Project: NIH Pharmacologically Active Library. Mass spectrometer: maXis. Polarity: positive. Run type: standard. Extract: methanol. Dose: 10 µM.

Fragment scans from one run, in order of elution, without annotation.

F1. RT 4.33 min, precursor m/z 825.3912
mass = { 556.2810,825.3989,765.3813,496.2407,144.0761,557.2857,605.7747,766.3808,498.2729,689.9551,369.1851,437.1898,335.1994,371.7091 };
int = { 10000,8730,4712,4304,3484,3032,2705,2542,2458,2336,2295,2295,2255,2213 };

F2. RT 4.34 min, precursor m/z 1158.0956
mass = { 237.1081,222.8477,319.1829,943.9725,787.1367,465.0027,236.0977,658.8509,210.1332,230.9816,242.0778,872.7050,948.7383,238.1789 };
int = { 10000,1578,1578,1368,1316,1289,1237,1184,1158,1132,1079,1079,1079,1053 };

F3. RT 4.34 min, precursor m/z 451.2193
mass = { 237.1091,239.0828,243.0880,236.1603,164.0990,298.1590,235.1298,348.3536,239.1074,158.9187,255.1202,283.1617,179.0686,209.1879 };
int = { 10000,2273,1948,1915,1818,1721,1624,1591,1493,1428,1396,1364,1331,1331 };

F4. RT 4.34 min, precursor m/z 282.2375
mass = { 138.1249,282.2361,236.1252,143.9910,199.1352,122.0609,185.1143,135.1229,184.1083,116.0392,208.1097,210.0870,102.9326,137.0617 };
int = { 10000,8901,6704,5493,5493,4614,4614,4504,4504,4395,4395,4285,4065,3955 };

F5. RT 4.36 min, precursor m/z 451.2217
mass = { 237.1111,239.0919,237.1539,244.1411,238.1849,238.1098,121.9443,262.9670,328.9427,213.8745,236.1623,261.1015,300.1418,361.1855 };
int = { 10000,2183,1768,1741,1603,1464,1381,1326,1299,1271,1243,1243,1215,1188 };

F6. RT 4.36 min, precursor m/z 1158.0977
mass = { 237.1071,238.1114,943.9872,255.1219,484.8152,624.9658,82.9804,236.8168,254.0611,862.5854,112.9574,240.0929,219.7800,709.0688 };
int = { 10000,3403,2515,928,928,890,851,851,851,832,812,812,774,754 };

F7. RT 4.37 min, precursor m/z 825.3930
mass = { 556.2780,765.3812,557.2861,538.2560,747.3716,144.0795,478.2450,496.2646,309.1607,766.3894,748.3700,506.2381,337.1555,293.1633 };
int = { 10000,7893,6434,6231,5651,5501,5477,5252,4472,4322,3619,3568,3190,3091 };

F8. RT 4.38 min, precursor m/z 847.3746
mass = { 556.2879,787.3647,808.0128,788.3942,222.1113,50.0773,215.8847,664.3521,548.8063,818.8780,455.2553,564.9445,312.9479,214.0780 };
int = { 10000,9252,7083,6920,6585,4918,4918,4751,4669,4669,4252,4252,4085,3999 };

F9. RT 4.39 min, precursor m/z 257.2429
mass = { 255.1774,185.0844,167.0956,171.0918,151.1158,213.0805,227.0927,181.0931,222.9486,234.9526,197.1180,138.9509,198.9273,235.0528 };
int = { 10000,5415,5312,5210,5103,5103,5103,5000,4792,4583,4375,4270,3855,3855 };

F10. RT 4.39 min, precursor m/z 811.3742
mass = { 809.3871,281.1618,299.1426,500.2737,714.3628,222.1113,352.1940,808.3861,295.1462,470.2017,778.3546,258.1158,298.0042,307.1861 };
int = { 10000,8862,6816,6362,5908,5796,5684,5684,5566,5566,5566,5454,5454,5454 };

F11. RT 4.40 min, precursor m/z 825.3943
mass = { 825.4050,556.2774,369.1796,765.3841,341.1874,144.0808,557.2870,200.1036,747.3773,222.1097,524.2512,748.3899,496.2608,202.0992 };
int = { 10000,5352,3567,3269,2722,2551,2201,1953,1823,1810,1719,1498,1367,1342 };

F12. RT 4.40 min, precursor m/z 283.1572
mass = { 184.1121,210.1274,225.0071,232.8913,194.9111,227.1588,177.0369,211.1037,225.1175,212.1403,281.2124,183.0673,196.1133,182.0883 };
int = { 10000,8774,6021,5610,4592,3877,3774,3674,3367,3062,3062,2959,2959,1632 };

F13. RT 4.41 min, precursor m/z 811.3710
mass = { 281.1631,809.3842,333.7106,130.0626,751.3548,508.2312,562.4214,312.1739,550.2483,369.2189,148.0775,526.7446,224.1242,367.2100 };
int = { 10000,9002,7253,6877,6754,6502,6502,6378,6250,6126,6003,5875,5627,5627 };

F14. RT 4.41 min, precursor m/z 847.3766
mass = { 847.3749,556.2695,787.3719,462.8548,808.0130,100.1069,514.2798,85.0530,423.1873,667.2767,834.8285,133.9870,237.1387,546.3287 };
int = { 10000,5601,4561,4480,4241,4080,4080,3999,3840,3760,3760,3679,3679,3679 };

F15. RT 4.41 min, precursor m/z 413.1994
mass = { 144.0783,222.1126,216.1188,199.0958,349.9118,234.1201,220.1048,353.1851,292.9204,227.1138,175.0957,134.0602,151.0618,336.1658 };
int = { 10000,5308,5239,4761,4150,4014,3945,3877,3809,3606,3538,3469,3469,3469 };

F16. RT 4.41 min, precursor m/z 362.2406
mass = { 362.2445,344.2328,188.0314,252.1613,262.1608,344.3013,359.2704,342.2215,142.1151,304.2039,204.9547,190.9934,232.1144,341.2354 };
int = { 10000,5776,3999,3926,3853,3853,3777,3704,3630,3481,3408,3333,3333,3259 };

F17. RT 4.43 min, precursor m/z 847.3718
mass = { 807.9926,788.3726,556.2763,705.3743,108.0450,432.1064,557.2808,765.3723,188.1133,145.0869,685.3410,765.4106,226.1280,715.4219 };
int = { 10000,6060,5327,4817,4600,4526,4453,4087,3940,3723,3650,3650,3577,3577 };

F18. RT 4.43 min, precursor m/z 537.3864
mass = { 144.0841,271.1450,462.2254,491.2480,457.2257,506.2766,122.0902,253.8455,284.1169,395.4342,396.2183,469.5632,490.9261,413.8424 };
int = { 10000,9600,6699,6401,6299,6201,6099,5898,5898,5801,5801,5801,5801,5698 };

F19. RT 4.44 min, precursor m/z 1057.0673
mass = { 136.0702,943.9886,810.7592,237.1171,690.7498,906.8957,513.0211,107.9663,226.9458,526.9501,335.1956,872.3990,566.4453,557.2737 };
int = { 10000,7964,5278,5093,4443,4443,4075,3982,3982,3982,3889,3611,3518,3333 };

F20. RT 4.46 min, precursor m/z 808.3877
mass = { 808.3909,281.1622,542.2979,330.1712,752.3762,583.8870,601.8715,216.0983,481.2588,532.2451,154.0758,170.0935,353.4352,402.1714 };
int = { 10000,8440,8286,7656,7656,7502,7502,7344,7344,7344,7033,7033,7033,7033 };

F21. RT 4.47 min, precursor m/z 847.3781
mass = { 765.3821,556.2772,787.3749,765.3955,847.3872,144.0794,281.1611,807.9607,341.1752,788.3741,139.1529,528.2808,766.3929,163.0960 };
int = { 10000,9756,9507,9424,7212,6641,6641,6230,6064,5327,5166,5166,4836,4673 };

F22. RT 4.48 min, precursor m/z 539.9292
mass = { 410.2001,272.1555,444.2221,459.2395,357.6764,411.2055,271.1444,140.1107,353.1837,398.1900,410.6965,364.2259,260.1302,153.1262 };
int = { 10000,8374,8047,6748,6665,6665,6421,6343,6343,5854,5693,5610,5527,5205 };

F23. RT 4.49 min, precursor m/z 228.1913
mass = { 187.0900,186.0905,131.9786,101.9756,96.0895,184.0975,212.9093,159.0944,105.0720,68.8926,189.0865,178.9222,104.0117,125.8725 };
int = { 10000,6509,4524,4126,3967,3650,3572,3491,3333,3254,3174,3096,3015,2937 };

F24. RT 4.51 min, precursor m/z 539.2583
mass = { 144.0776,411.2061,353.2035,424.8882,187.0858,272.1562,460.8701,395.4829,490.9225,311.1269,366.6792,494.7484,271.1605,470.2390 };
int = { 10000,8462,7178,6240,5811,5728,5640,5386,5386,5215,5215,5215,5127,5127 };

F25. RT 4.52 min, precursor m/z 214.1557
mass = { 171.1027,156.0847,184.1122,140.9525,120.0572,187.1048,172.1037,158.0956,181.0934,198.0919,141.0542,214.1585,145.0775,155.0534 };
int = { 10000,4517,3298,3096,2639,2539,2488,2437,2437,2234,2183,2183,2030,2030 };

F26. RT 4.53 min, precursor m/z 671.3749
mass = { 433.1862,242.0917,416.1566,570.3080,434.1797,571.3159,386.9159,150.9787,536.9996,399.1360,150.1313,304.0305,290.2425,302.9348 };
int = { 10000,8623,8276,7656,5864,5239,4551,3723,3723,3655,3379,3311,3242,3171 };

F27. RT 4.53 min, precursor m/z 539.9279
mass = { 411.2018,272.1538,271.1541,198.1213,271.1325,459.7405,122.0969,144.0792,458.2719,459.2328,537.3921,258.1161,323.6901,203.0927 };
int = { 10000,9912,8350,8174,7129,6870,6606,6523,6436,6436,6089,5737,5566,5479 };

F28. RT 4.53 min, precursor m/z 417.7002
mass = { 144.0834,338.2342,194.9001,261.1298,270.1390,359.1500,146.9752,202.1011,206.0448,228.0238,239.1199,203.0899,234.9005,316.0120 };
int = { 10000,9248,6665,6235,5806,5698,5376,5269,5269,5269,5269,4946,4946,4839 };

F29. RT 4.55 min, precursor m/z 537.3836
mass = { 411.2014,272.1590,144.0780,411.7048,140.1086,422.2053,456.2233,459.7428,123.0966,401.2143,490.2379,313.1360,368.7602,530.7816 };
int = { 10000,6045,5405,5234,5117,4534,4011,4011,3779,3779,3547,3430,3430,3430 };

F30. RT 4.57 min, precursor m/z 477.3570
mass = { 250.1762,251.1282,251.1752,183.8356,186.8433,269.9065,283.1582,202.1009,252.1802,266.1495,371.2256,337.1737,368.0686,186.9521 };
int = { 10000,3555,2793,1650,1650,1650,1650,1587,1587,1587,1555,1523,1460,1396 };

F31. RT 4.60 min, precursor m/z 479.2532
mass = { 250.1754,251.1251,251.1852,266.1511,267.1556,210.1269,252.1280,240.9300,100.9172,432.9348,172.8381,238.1303,244.7668,311.0603 };
int = { 10000,2827,2673,2620,2190,2035,1517,1035,1000,948,914,880,880,862 };

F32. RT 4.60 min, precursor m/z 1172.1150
mass = { 251.1220,252.1269,944.0127,57.9072,880.0296,216.9273,691.8861,89.9927,205.9562,149.1403,600.9642,755.6398,105.9143,200.0802 };
int = { 10000,1462,1166,1037,1000,963,944,889,889,870,852,852,815,815 };

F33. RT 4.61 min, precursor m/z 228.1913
mass = { 95.0858,171.1111,134.1092,147.1079,167.2116,164.9163,111.0406,105.0680,150.8833,143.0873,141.0991,185.1252,211.0402,78.0886 };
int = { 10000,4421,4131,3840,3550,3479,3406,3333,3333,3262,2898,2827,2827,2754 };

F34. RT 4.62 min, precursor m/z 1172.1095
mass = { 251.1240,252.1248,250.1760,945.0029,825.6307,735.7743,944.0015,132.1090,292.7912,891.1354,943.9764,1084.7539,176.2143,253.0852 };
int = { 10000,2003,1226,1002,967,950,933,898,829,777,760,760,708,708 };

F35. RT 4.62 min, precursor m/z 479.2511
mass = { 250.1763,251.1246,251.1765,252.1281,266.1497,230.8819,247.7371,90.0701,253.1168,210.1362,406.8474,236.9028,183.8870,328.1890 };
int = { 10000,3767,1450,1331,1093,606,606,541,541,530,519,509,498,498 };

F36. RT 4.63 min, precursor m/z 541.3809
mass = { 419.2007,411.2037,494.2454,272.1566,271.1501,486.2410,122.0949,498.2789,272.1293,353.1913,154.1232,427.2425,480.7266,386.1782 };
int = { 10000,9463,9463,8931,8213,7588,7056,6963,6431,6250,6162,6069,5894,5806 };

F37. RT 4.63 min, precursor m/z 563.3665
mass = { 208.0150,333.9746,179.8552,338.1613,409.1912,250.1759,271.1572,482.9197,237.1080,365.7583,429.2730,144.0818,449.1607,506.1962 };
int = { 10000,9373,9216,8281,8281,7340,7340,7340,7183,7183,7183,6876,6876,6876 };

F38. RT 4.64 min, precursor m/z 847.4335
mass = { 815.4236,816.4276,755.4055,151.0724,112.1085,756.3998,107.0863,817.4219,732.3428,163.1095,416.1294,109.0591,543.2534,608.2610 };
int = { 10000,4727,3420,2174,1967,1871,1853,1437,1267,1191,1191,1153,1153,1153 };

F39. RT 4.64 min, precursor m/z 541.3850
mass = { 144.0829,344.1721,138.0929,122.0942,411.2055,124.1118,272.1498,270.9081,371.1769,440.2332,381.1858,470.2312,350.1817,325.1916 };
int = { 10000,9150,9058,8867,8301,7642,7642,7266,7266,6602,6040,5850,5757,5659 };

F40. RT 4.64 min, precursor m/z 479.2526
mass = { 250.1744,251.1242,252.1313,251.1770,252.1834,198.1226,211.0315,233.9344,243.0570,199.2308,238.8029,249.1394,263.1124,350.8843 };
int = { 10000,5366,3716,3372,3296,1992,1763,1763,1763,1724,1724,1724,1609,1571 };

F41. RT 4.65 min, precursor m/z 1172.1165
mass = { 251.1221,252.1254,586.9164,581.9315,670.2983,364.0359,217.0738,898.5120,944.0604,514.0317,575.9642,590.2966,220.9354,400.0429 };
int = { 10000,3293,2341,2262,2063,2024,1786,1746,1746,1707,1627,1627,1587,1587 };

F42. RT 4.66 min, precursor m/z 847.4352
mass = { 815.4045,816.4282,755.4063,756.4163,817.4261,153.0933,423.2088,807.9882,815.5330,110.0904,201.1232,217.1355,113.1183,519.2435 };
int = { 10000,8979,6396,4966,4285,3130,2313,2109,1973,1904,1837,1837,1803,1803 };

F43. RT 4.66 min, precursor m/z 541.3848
mass = { 144.0810,403.2090,136.1173,200.0862,154.1252,272.1244,482.2770,327.1385,341.1577,438.2393,497.2640,466.9147,411.7075,198.1366 };
int = { 10000,9790,9683,9580,8423,8315,8315,8105,7686,7686,7368,7158,7051,6948 };

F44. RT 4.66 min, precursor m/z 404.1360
mass = { 160.1113,131.0861,284.7146,89.9568,105.0763,123.0657,341.2576,132.0817,378.1375,197.1014,159.9769,177.0347,266.0944,277.0624 };
int = { 10000,3936,3333,3279,2896,2896,2842,2788,2788,2678,2622,2622,2622,2622 };

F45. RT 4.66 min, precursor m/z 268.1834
mass = { 183.0860,198.1172,133.0877,195.0890,146.0837,155.0187,186.1204,197.1042,219.0814,196.0939,173.2098,169.0821,156.0787,159.1020 };
int = { 10000,8281,6021,5698,5591,5483,5376,5376,5376,5269,5161,5054,4946,4839 };

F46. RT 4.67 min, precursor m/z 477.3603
mass = { 250.1783,251.1800,248.2543,127.9759,234.0988,475.2740,211.9694,369.3682,394.9992,251.1194,323.1459,429.9745,135.1160,342.8552 };
int = { 10000,3513,1120,1081,1062,1023,1004,965,908,888,869,869,830,811 };

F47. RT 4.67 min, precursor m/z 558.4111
mass = { 419.1924,335.1558,229.0769,272.1512,329.2029,486.7414,124.1079,127.0140,345.1773,403.2062,138.1241,284.1272,117.0814,306.9701 };
int = { 10000,9492,8477,8477,8306,8135,7798,7456,7290,7290,7119,7119,6777,6440 };

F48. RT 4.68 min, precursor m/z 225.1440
mass = { 225.1446,171.1011,195.1030,123.0790,210.1232,76.9670,177.0876,126.0669,129.0725,149.0962,59.0916,119.0868,134.1091,147.1055 };
int = { 10000,7603,6509,5366,5312,3176,3176,3074,2761,2761,2708,2708,2656,2656 };

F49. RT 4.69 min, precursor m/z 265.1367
mass = { 125.0138,126.0222,234.9553,120.0876,176.1059,175.0800,82.8754,181.0906,100.9911,133.0704,127.0140,157.0624,157.0974,171.0633 };
int = { 10000,4900,4700,4399,4299,4199,4099,4099,3899,3799,3701,3701,3501,3301 };

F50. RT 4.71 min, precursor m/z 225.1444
mass = { 195.0992,210.1224,177.0891,121.1057,156.0824,149.0942,164.1188,168.0775,165.1255,149.0549,182.0910,100.0512,138.9674,148.1307 };
int = { 10000,7450,6074,4938,4330,4250,3725,3441,3117,3077,2712,2591,2388,2347 };

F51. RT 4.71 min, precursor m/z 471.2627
mass = { 247.1257,250.1781,469.2829,117.0404,266.1447,199.1324,265.1437,387.0604,251.1842,307.0466,228.0206,249.1379,277.0821,431.1389 };
int = { 10000,9810,2261,2146,1915,1877,1877,1686,1648,1609,1571,1571,1532,1532 };

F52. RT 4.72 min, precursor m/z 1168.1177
mass = { 247.1301,944.0066,251.1209,717.6277,148.8827,265.1508,772.6790,671.9326,158.9563,248.1251,274.1511,332.9111,675.7974,78.0851 };
int = { 10000,6401,3508,2544,2280,2280,2236,2192,2150,2062,1886,1886,1842,1798 };

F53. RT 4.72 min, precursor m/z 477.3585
mass = { 250.1747,251.1320,281.9538,243.0011,362.2266,251.1804,98.8958,257.1447,402.7584,358.3805,233.0675,269.0994,299.1771,123.1142 };
int = { 10000,2852,2305,2148,1953,1875,1562,1445,1367,1328,1250,1250,1250,1211 };

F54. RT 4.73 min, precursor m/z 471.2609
mass = { 250.1744,247.1310,125.1054,322.3839,332.8747,383.8091,265.1436,154.0387,248.1568,350.8244,336.1984,233.2072,454.2281,255.1250 };
int = { 10000,9375,5234,4062,3984,3750,3672,3125,3125,3125,3047,2969,2969,2891 };

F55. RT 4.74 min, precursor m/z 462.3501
mass = { 362.2697,219.1717,462.3563,266.1711,363.2662,99.0522,236.1618,184.1297,214.9148,126.0109,259.1016,368.0722,210.1179,363.2993 };
int = { 10000,5483,5483,4624,3513,1899,1899,1864,1827,1792,1757,1757,1720,1720 };

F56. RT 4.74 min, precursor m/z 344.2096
mass = { 184.1324,145.0465,166.1604,172.0403,116.0477,230.0839,271.1373,202.1065,200.1503,221.1157,215.0316,272.1477,244.1317,154.1277 };
int = { 10000,9332,9332,8998,8838,8504,8504,8170,7836,7836,7669,7335,7168,7001 };

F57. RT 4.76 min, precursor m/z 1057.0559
mass = { 943.9871,944.9772,790.8653,657.2115,816.7661,442.1476,506.8588,132.9865,675.7040,801.4685,107.9642,1039.9530,222.0460,135.0002 };
int = { 10000,5347,5171,5088,4915,3879,3879,3794,3706,3706,3621,3621,3535,3362 };

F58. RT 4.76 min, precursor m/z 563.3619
mass = { 561.3636,334.0778,479.9453,373.3838,318.1026,299.1357,139.0096,255.1186,390.1875,310.9827,313.2191,251.1697,144.0721,262.1832 };
int = { 10000,6838,6637,5818,5103,4799,4593,4593,4387,4289,4289,4186,4083,4083 };

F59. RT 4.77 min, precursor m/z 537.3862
mass = { 491.2618,399.2190,409.8797,487.7426,198.1140,481.2368,319.6985,374.1996,358.1787,365.6743,425.2080,486.2350,448.2623,386.1953 };
int = { 10000,8555,8423,8291,7500,7500,7368,7368,7236,7236,7236,7236,7104,6973 };

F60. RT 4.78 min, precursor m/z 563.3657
mass = { 561.3574,124.0855,270.8946,387.1935,444.1501,281.0885,317.0702,325.1342,398.0980,190.9189,288.9311,107.9724,326.9311,516.2716 };
int = { 10000,2532,2489,2271,1921,1791,1791,1747,1747,1659,1659,1616,1616,1616 };

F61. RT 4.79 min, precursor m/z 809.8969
mass = { 144.0804,539.4227,571.5248,596.7255,638.3163,295.1693,452.2404,355.1995,779.9040,216.0717,807.3785,666.7258,771.4172,323.1847 };
int = { 10000,6704,6382,6064,5850,5425,5425,5317,5317,4893,4893,4788,4788,4680 };

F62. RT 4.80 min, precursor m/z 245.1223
mass = { 128.0492,189.0696,171.0539,146.0609,206.0903,173.1154,143.0610,158.0942,159.0943,140.9831,173.0447,132.0952,142.0794,168.0128 };
int = { 10000,5654,4968,3291,3291,3230,3167,3105,3105,2920,2920,2795,2795,2795 };

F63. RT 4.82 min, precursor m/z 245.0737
mass = { 189.0663,128.0482,137.0921,75.9835,145.0966,116.0499,132.0815,172.0383,171.0603,123.0127,188.8758,187.1019,218.9665,159.0593 };
int = { 10000,6270,3015,2822,2727,2345,2345,2345,2153,1914,1818,1770,1627,1531 };

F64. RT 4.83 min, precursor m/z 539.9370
mass = { 216.1335,272.1518,144.0871,171.8451,490.2122,185.1008,242.1456,261.1017,411.2040,288.3499,407.2168,113.0823,188.1052,390.8801 };
int = { 10000,9883,9302,8257,8140,7095,7095,7095,6860,6743,6743,6626,6626,6626 };

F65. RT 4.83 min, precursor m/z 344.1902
mass = { 172.0424,244.2003,215.0793,271.1428,123.0900,112.0307,140.9147,269.1747,216.0710,232.9430,123.1193,99.0880,169.9198,189.0591 };
int = { 10000,7856,7754,6226,6021,5610,5610,5508,5308,5308,5205,4592,4490,4490 };

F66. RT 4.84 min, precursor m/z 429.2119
mass = { 311.1542,202.1095,312.1705,306.7574,360.9249,160.1254,148.0678,176.9840,156.9776,205.1058,277.0723,300.8908,350.8881,109.0633 };
int = { 10000,7640,6290,5844,5280,5169,5056,4831,4608,4608,4382,4382,4382,3933 };

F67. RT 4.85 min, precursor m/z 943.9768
mass = { 102.0540,156.9526,409.8556,226.9518,193.1975,941.4688,514.3790,675.9370,107.9601,228.9984,548.8763,175.0325,680.8464,850.5911 };
int = { 10000,7550,7550,7362,7168,7168,6792,6792,6604,6416,6040,5661,5473,5473 };

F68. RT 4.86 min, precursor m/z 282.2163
mass = { 282.2202,196.1067,269.9163,210.1206,185.9438,157.0948,178.9967,205.1370,179.9700,121.0602,138.1278,197.1108,268.9166,61.9859 };
int = { 10000,4187,3938,3374,3313,2812,2812,2812,2749,2688,2688,2688,2688,2563 };

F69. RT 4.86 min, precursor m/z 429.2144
mass = { 311.1623,330.1929,295.9668,146.0739,145.0435,380.2535,215.0988,341.2353,312.1738,135.0789,267.1309,158.9663,298.2242,232.9581 };
int = { 10000,5254,5151,5049,4749,4749,4343,4243,4141,3838,3435,3333,3132,2727 };

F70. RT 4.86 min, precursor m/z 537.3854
mass = { 411.2006,140.1077,144.0781,371.1642,122.0938,212.1055,490.2251,102.0982,381.2189,537.3818,399.7204,452.3425,470.2276,392.8657 };
int = { 10000,8521,8174,7998,7827,6870,5391,5220,5220,5044,4783,4695,4695,4609 };

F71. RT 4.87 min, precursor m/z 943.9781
mass = { 943.9718,812.2565,834.0475,136.0732,165.9656,611.2444,628.1049,786.1097,156.0687,674.2877,324.2273,786.3832,342.0044,355.0388 };
int = { 10000,8833,8666,7331,7331,7331,7169,7169,6499,6332,6164,5835,5667,5667 };

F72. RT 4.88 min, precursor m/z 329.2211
mass = { 229.1070,232.9369,309.2234,251.9528,114.0091,228.1650,158.9288,327.2196,202.1124,123.1187,261.8999,229.1401,255.0139,189.0810 };
int = { 10000,9486,9322,9151,8809,8302,7625,7453,7286,7115,7115,6947,6947,6776 };

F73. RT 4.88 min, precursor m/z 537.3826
mass = { 411.2112,437.9310,272.1586,413.2072,375.7185,140.0983,360.0783,376.1953,457.7221,439.8449,242.1469,248.1194,323.1781,484.9251 };
int = { 10000,7959,7852,7095,6987,6343,6235,6128,6128,6021,5913,5913,5913,5806 };

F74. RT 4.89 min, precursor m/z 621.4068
mass = { 273.1699,99.0819,139.0753,410.2103,487.3037,601.8813,411.8728,324.1411,497.6034,201.1202,393.2998,498.2696,476.6893,255.7231 };
int = { 10000,8218,8218,7946,7946,7946,7667,7259,7259,7123,7123,7123,6850,6572 };

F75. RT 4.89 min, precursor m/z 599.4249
mass = { 117.0944,334.1688,321.6518,196.0241,327.0718,371.8586,175.1273,270.8523,383.1700,523.3695,106.9636,303.1493,267.1504,173.1128 };
int = { 10000,6768,5254,4849,4646,4646,4041,4041,4041,3738,3635,3635,3535,3333 };

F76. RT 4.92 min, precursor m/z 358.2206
mass = { 358.2257,342.1919,343.1985,298.1584,283.0137,259.1301,239.0977,311.2666,166.0729,299.1491,113.1053,168.0668,342.2290,117.9550 };
int = { 10000,9619,2639,1936,1730,1495,1437,1437,1407,1407,1290,1290,1290,1261 };

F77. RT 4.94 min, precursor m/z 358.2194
mass = { 342.1869,95.0871,343.1992,316.1952,216.0774,253.8958,237.1486,327.1683,150.0894,202.1034,253.1226,245.0947,133.0966,251.1543 };
int = { 10000,4664,4357,4296,3744,3497,3376,3376,3192,3192,3192,3129,2945,2700 };

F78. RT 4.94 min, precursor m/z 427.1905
mass = { 155.0490,156.0508,329.1204,237.9143,145.0701,129.0451,299.0843,328.1325,313.0214,201.1595,376.8219,100.0790,271.1140,286.0926 };
int = { 10000,1549,1472,1166,1052,1013,1013,1013,994,975,956,937,937,937 };

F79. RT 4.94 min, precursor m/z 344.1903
mass = { 116.0479,215.0847,172.0395,144.0399,321.1268,171.1020,216.9004,243.1403,189.7819,212.9815,267.1403,272.1474,202.1032,169.0772 };
int = { 10000,9668,8750,5752,4834,4666,4666,4333,4250,4167,3999,3999,3916,3667 };

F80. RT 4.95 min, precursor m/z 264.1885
mass = { 125.0170,209.1731,182.0611,216.9356,174.9005,147.1100,127.0137,230.9449,126.8545,136.1150,75.9973,126.0219,154.0361,186.0928 };
int = { 10000,3428,2810,2754,2698,2585,2529,2529,2472,2472,2360,2191,1686,1517 };

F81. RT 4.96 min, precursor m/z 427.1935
mass = { 155.0476,145.0655,127.0516,103.0547,100.0723,328.1249,188.0423,214.0957,200.1419,232.0688,202.1054,167.0802,282.0733,97.0361 };
int = { 10000,2128,2115,1462,1149,862,848,823,744,744,731,679,666,652 };

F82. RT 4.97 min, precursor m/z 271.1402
mass = { 159.0202,177.0289,147.1159,184.1082,151.1400,185.1304,167.0776,198.1210,189.1465,136.0777,152.0369,254.1944,269.2104,170.9538 };
int = { 10000,7998,7847,7539,7383,7383,7231,6924,6616,6460,5693,5693,5386,5229 };

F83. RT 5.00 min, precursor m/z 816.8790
mass = { 341.1861,777.8618,472.8338,215.1133,147.9830,583.3099,459.7339,431.2049,275.9137,315.1219,537.3726,541.2739,556.2713,677.4643 };
int = { 10000,6831,6436,5942,5049,5049,4951,4851,4556,4556,4556,4456,4456,4456 };

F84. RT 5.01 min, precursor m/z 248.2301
mass = { 248.2315,106.0655,178.0738,177.1522,190.1580,167.0956,164.1367,71.9524,163.1302,120.0788,149.1158,178.1614,134.0906,188.0804 };
int = { 10000,3918,3647,3582,3379,3176,3108,2974,2974,2905,2905,2905,2837,2837 };

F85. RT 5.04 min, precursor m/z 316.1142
mass = { 262.0579,217.1120,163.1189,260.9153,156.0116,260.0736,102.0903,148.1018,197.0763,254.0360,260.0511,107.0522,166.9955,132.0930 };
int = { 10000,6558,6001,5776,5444,5225,5000,4778,4556,4556,4556,4443,4333,4221 };

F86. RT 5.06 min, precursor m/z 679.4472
mass = { 679.4556,165.1717,150.0288,669.7163,622.2922,565.1201,626.8486,310.9268,214.9180,502.1116,665.4222,384.7186,534.2356,591.4434 };
int = { 10000,1053,994,955,936,916,897,858,838,838,838,780,780,780 };

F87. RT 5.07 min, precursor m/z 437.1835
mass = { 345.1625,164.9875,119.0842,378.8733,268.2057,312.7123,353.2409,285.1984,408.7928,150.9469,309.0905,263.0963,435.1988,277.2778 };
int = { 10000,7003,6857,6857,6715,6573,6431,6002,5714,5572,5146,5000,5000,4858 };

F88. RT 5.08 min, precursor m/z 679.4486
mass = { 477.3110,383.0999,437.2147,446.8982,407.1161,575.3528,379.8461,549.1142,437.1722,491.7997,293.1146,672.2210,307.0780,337.8758 };
int = { 10000,6182,6182,6182,6052,6052,5922,5922,5792,5792,5656,5656,5263,5263 };

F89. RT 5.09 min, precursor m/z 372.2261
mass = { 356.2095,124.0347,356.2156,358.0942,129.0657,145.0246,173.0474,253.9533,266.1429,241.0967,252.0980,260.1344,263.9201,357.2177 };
int = { 10000,4580,4426,4351,4275,3816,3665,3589,3511,3435,3206,3130,3130,3054 };

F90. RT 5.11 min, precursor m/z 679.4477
mass = { 441.4456,656.3353,232.2420,202.0955,331.2032,402.9547,388.1895,500.7526,508.3530,513.6080,677.4586,603.9788,132.9890,313.2055 };
int = { 10000,9272,8725,8543,8543,8543,8361,8179,8179,8001,8001,7819,7637,7637 };

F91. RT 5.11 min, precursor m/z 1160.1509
mass = { 239.1619,944.0026,240.1621,221.1960,131.0315,1122.7560,858.4587,862.6101,921.5027,234.1691,655.7236,107.9650,200.8045,236.1775 };
int = { 10000,2959,2321,1573,1281,1227,1200,1200,1200,1173,1147,1120,1067,987 };
